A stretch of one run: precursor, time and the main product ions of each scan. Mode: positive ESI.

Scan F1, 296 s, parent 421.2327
# MZ	INTENSITY
421.2378	999
419.1741	160
315.1390	77
221.0565	142
211.0473	68
210.0455	68
172.9621	89
172.8860	74
146.9761	65
110.9721	77

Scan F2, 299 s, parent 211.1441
# MZ	INTENSITY
211.1466	999
198.9851	62
186.8155	59
179.1205	82
167.0136	87
154.0751	62
125.0721	96
116.9797	99
107.0230	62
86.0325	77

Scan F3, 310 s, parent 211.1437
# MZ	INTENSITY
211.1414	999
185.1698	85
170.1811	170
154.0674	74
139.1330	93
130.8921	74
126.0369	108
114.0911	178
98.0612	112
86.0953	105

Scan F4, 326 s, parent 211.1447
# MZ	INTENSITY
211.1463	999
186.8285	46
183.1501	79
179.0829	56
178.0318	39
155.1000	51
154.0721	122
143.9950	44
131.9328	48
114.0918	111

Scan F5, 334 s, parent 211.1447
# MZ	INTENSITY
211.1413	999
176.9794	91
127.0903	182
127.0622	108
118.0015	116
111.0124	100
97.0600	91
86.0967	228
84.9588	129
82.0652	87

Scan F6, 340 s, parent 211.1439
# MZ	INTENSITY
211.1459	999
166.0079	71
154.0700	109
153.0584	65
150.9415	65
143.9974	71
138.1279	84
118.9426	65
98.0586	149
86.0973	152

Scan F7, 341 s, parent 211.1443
# MZ	INTENSITY
211.1458	999
169.9201	54
168.1580	85
156.1527	81
154.0694	46
149.9406	85
139.1248	120
114.0897	43
110.0776	81
98.0555	85

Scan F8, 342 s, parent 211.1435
# MZ	INTENSITY
211.1458	999
194.1262	121
190.0307	114
189.0844	90
183.1450	187
172.0285	86
168.0782	90
165.1085	97
155.1456	114
86.0903	93

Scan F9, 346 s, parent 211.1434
# MZ	INTENSITY
211.1460	999
188.9249	36
185.1605	36
183.0155	54
177.0573	39
154.0695	39
98.0577	59
86.0942	179
84.9658	52
84.0366	36

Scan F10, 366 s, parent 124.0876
# MZ	INTENSITY
124.0866	999
84.0473	100

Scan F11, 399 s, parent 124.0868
# MZ	INTENSITY
124.0867	999
112.9542	35

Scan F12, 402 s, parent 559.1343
# MZ	INTENSITY
559.1333	999
400.9606	34
373.1000	69
357.0574	90
356.0676	59
319.0934	36
224.0569	30
223.0648	46
211.0116	47
177.1020	28

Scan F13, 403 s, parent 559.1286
# MZ	INTENSITY
559.1279	999
399.2152	106
360.2235	93
277.1732	110
225.0339	158
209.0998	114
207.0264	126
177.1644	106
143.8814	89
107.9683	114

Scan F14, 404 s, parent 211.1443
# MZ	INTENSITY
211.1464	999
183.1508	36
168.1379	41
167.1260	47
155.1530	50
154.0760	131
139.0239	72
137.0604	41
114.0902	56
85.1013	56

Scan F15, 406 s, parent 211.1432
# MZ	INTENSITY
211.1459	999
194.1187	74
183.9559	57
148.1004	105
140.0512	88
130.9385	63
127.0934	68
114.0909	57
109.0706	88
86.0958	242

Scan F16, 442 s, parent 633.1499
# MZ	INTENSITY
633.1449	999
431.1189	38
374.0966	57
373.1042	68
359.0368	43
357.0674	86
225.0399	86
224.0681	66
212.0991	38
178.0760	48

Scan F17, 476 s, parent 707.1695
# MZ	INTENSITY
707.1707	999
563.5059	134
430.0887	73
373.1006	114
372.1096	55
297.0838	86
225.0494	118
213.0659	55
209.0151	87
157.0076	57

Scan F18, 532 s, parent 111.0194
# MZ	INTENSITY
107.0673	86
105.9908	145
98.0011	168
97.0090	781
91.0027	195
88.9996	286
88.0038	999
83.9962	127
78.9927	123

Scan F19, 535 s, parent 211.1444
# MZ	INTENSITY
211.1470	999
181.0766	34
155.1551	38
99.0430	28
86.0970	138

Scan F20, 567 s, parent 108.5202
# MZ	INTENSITY
108.5165	999
93.0452	400

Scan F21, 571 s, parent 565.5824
# MZ	INTENSITY
565.5833	511
328.3485	105
327.3469	300
311.3213	234
310.3176	645
309.3353	190
299.3134	283
283.2869	154
282.2878	999
281.3039	211

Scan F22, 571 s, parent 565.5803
# MZ	INTENSITY
565.5811	631
328.3480	88
327.3458	360
311.3232	205
310.3191	999
309.3351	201
299.3158	369
283.2902	154
282.2880	895
281.3023	208

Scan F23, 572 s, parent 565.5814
# MZ	INTENSITY
565.5818	994
328.3488	141
327.3450	552
311.3213	200
310.3199	999
309.3351	289
299.3140	659
283.2920	187
282.2880	968
281.3022	365

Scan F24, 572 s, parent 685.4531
# MZ	INTENSITY
685.4542	999
682.4900	11
664.4892	14
644.6174	10
626.3862	9
392.9534	15
384.1475	9
328.0860	19
310.3172	17
229.9691	9

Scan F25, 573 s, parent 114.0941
# MZ	INTENSITY
114.0935	999
102.9588	50
100.0016	112
92.9511	120

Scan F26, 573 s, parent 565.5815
# MZ	INTENSITY
565.5820	752
328.3505	96
327.3463	410
311.3217	263
310.3200	999
309.3357	253
299.3144	427
283.2915	187
282.2876	933
281.3035	216

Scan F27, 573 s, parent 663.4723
# MZ	INTENSITY
663.4707	900
608.4119	489
607.4077	999
551.3484	320
495.2800	843
440.2190	251
439.2159	973
383.1533	604
327.0870	701
251.0539	230

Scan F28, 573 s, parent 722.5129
# MZ	INTENSITY
686.4553	262
685.4543	999
664.4777	164
663.4697	365
607.4078	107
551.3417	80
496.2797	133
495.2784	405
439.2152	265
327.0888	133

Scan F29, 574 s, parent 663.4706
# MZ	INTENSITY
663.4702	874
608.4081	254
607.4028	912
551.3418	431
495.2782	962
440.2204	241
439.2158	999
383.1484	436
327.0874	457
251.0542	316

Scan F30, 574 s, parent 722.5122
# MZ	INTENSITY
686.4611	223
685.4556	999
664.4750	232
663.4702	380
607.4079	102
496.2859	82
495.2794	279
439.2142	191
383.1512	101
327.0897	120

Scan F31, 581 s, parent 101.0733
# MZ	INTENSITY
101.0737	999
98.0123	212

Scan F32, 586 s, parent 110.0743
# MZ	INTENSITY
110.0743	999
106.0181	254
100.0185	106
100.0065	97
97.0117	550
93.0003	120
88.0055	51
79.0002	467

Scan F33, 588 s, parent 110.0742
# MZ	INTENSITY
110.0744	999
106.0198	160
98.0098	53
97.0110	181
88.0052	167
84.0020	75
79.0016	85

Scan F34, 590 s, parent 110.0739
# MZ	INTENSITY
110.0727	999
106.0168	76
98.0012	107
97.0130	200
88.0069	73
87.0052	118
84.0009	111
78.9997	176

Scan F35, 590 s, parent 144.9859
# MZ	INTENSITY
144.9844	273
133.9737	79
131.9649	688
123.9677	162
121.9697	999
114.9689	48
85.0411	37

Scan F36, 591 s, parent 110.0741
# MZ	INTENSITY
110.0721	999
97.0107	223
93.0724	67
88.0075	220
82.0665	102

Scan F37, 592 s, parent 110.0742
# MZ	INTENSITY
110.0716	999
100.0152	146
97.9975	231
97.0102	131
92.0515	161
88.0058	387

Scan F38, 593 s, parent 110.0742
# MZ	INTENSITY
110.0734	999
100.0155	149
98.0053	83
97.0098	352
89.0031	73
88.0073	97
78.0071	93

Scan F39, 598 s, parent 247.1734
# MZ	INTENSITY
205.1683	78
189.0844	84
178.1028	78
165.1391	106
165.1168	94
157.0796	75
148.0930	122
125.0916	200
124.0893	999
120.0763	81

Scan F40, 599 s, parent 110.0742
# MZ	INTENSITY
110.0744	999
93.0676	39
88.0067	38

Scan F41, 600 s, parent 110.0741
# MZ	INTENSITY
110.0733	999
95.0631	34
88.0053	34

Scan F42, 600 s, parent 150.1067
# MZ	INTENSITY
150.1073	999
136.1038	85
134.0786	187
121.0688	79
111.0635	85
110.0776	125
109.0805	240
107.0491	85
93.0573	79
83.0624	79

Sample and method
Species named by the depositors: Homo sapiens
Instrument: maXis
This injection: setting: anaerobic; strain: Gardnerella vaginalis JCP8522; method: C18 reverse phase, positive ESI, maXis Impact HD; extract: SPE, 100% methanol elution; material: culture supernatant; medium: reinforced clostridial medium
Study: HMP cultures full set
Keywords: bacteria, cultures, gut
